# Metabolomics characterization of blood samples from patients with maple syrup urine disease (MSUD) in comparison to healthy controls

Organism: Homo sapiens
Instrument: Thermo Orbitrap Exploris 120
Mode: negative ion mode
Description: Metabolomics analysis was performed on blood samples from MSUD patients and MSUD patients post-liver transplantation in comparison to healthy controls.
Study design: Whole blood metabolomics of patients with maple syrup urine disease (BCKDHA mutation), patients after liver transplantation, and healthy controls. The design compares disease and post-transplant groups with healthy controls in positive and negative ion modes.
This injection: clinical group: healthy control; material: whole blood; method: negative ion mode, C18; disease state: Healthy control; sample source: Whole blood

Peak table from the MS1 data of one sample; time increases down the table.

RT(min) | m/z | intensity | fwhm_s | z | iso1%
4.20 | 160.038 | 2.1e5 | 1 | - | -
4.20 | 127.001 | 2.2e5 | 3 | - | -
4.21 | 93.021 | 2.1e5 | 2 | - | -
4.21 | 78.919 | 6.9e5 | 3 | - | -
4.21 | 117.929 | 1.5e5 | 2 | - | -
4.22 | 134.895 | 3.4e5 | 6 | - | -
4.22 | 235.974 | 6.6e5 | 4 | - | -
4.23 | 234.976 | 5.6e5 | 3 | - | -
4.23 | 127.001 | 2.1e5 | 2 | - | -
4.23 | 117.929 | 1.6e5 | 2 | - | -
4.23 | 166.994 | 1.4e5 | 2 | 1 | 5
4.24 | 141.017 | 7.4e5 | 6 | - | -
4.24 | 89.024 | 3.6e5 | 5 | - | -
4.24 | 93.021 | 2.2e5 | 1 | - | -
4.24 | 80.917 | 7.0e5 | 3 | - | -
4.24 | 201.026 | 2.1e5 | 15 | - | -
4.24 | 160.038 | 2.1e5 | 2 | - | -
4.26 | 78.919 | 6.6e5 | 1 | - | -
4.26 | 66.010 | 1.7e5 | 2 | - | -
4.27 | 80.917 | 6.7e5 | 1 | - | -
4.27 | 130.944 | 2.5e5 | 10 | - | -
4.27 | 93.021 | 2.1e5 | 2 | - | -
4.28 | 80.917 | 7.1e5 | 2 | - | -
4.28 | 117.929 | 1.6e5 | 4 | - | -
4.28 | 161.046 | 1.2e5 | 2 | - | -
4.29 | 217.003 | 3.7e5 | 5 | - | -
4.29 | 89.024 | 3.6e5 | 1 | - | -
4.29 | 159.939 | 2.8e5 | 9 | - | -
4.29 | 127.001 | 2.1e5 | 2 | - | -
4.29 | 161.914 | 7.1e4 | 7 | - | -
4.30 | 93.021 | 2.2e5 | 5 | - | -
4.31 | 78.919 | 7.0e5 | 4 | - | -
4.31 | 127.001 | 2.3e5 | 4 | - | -
4.31 | 160.038 | 2.0e5 | 2 | - | -
4.31 | 66.010 | 1.7e5 | 4 | - | -
4.31 | 158.939 | 1.9e5 | 2 | - | -
4.32 | 134.895 | 3.1e5 | 2 | - | -
4.32 | 145.027 | 6.2e4 | 10 | - | -
4.32 | 217.003 | 4.3e5 | 2 | - | -
4.33 | 100.934 | 2.5e5 | 5 | - | -
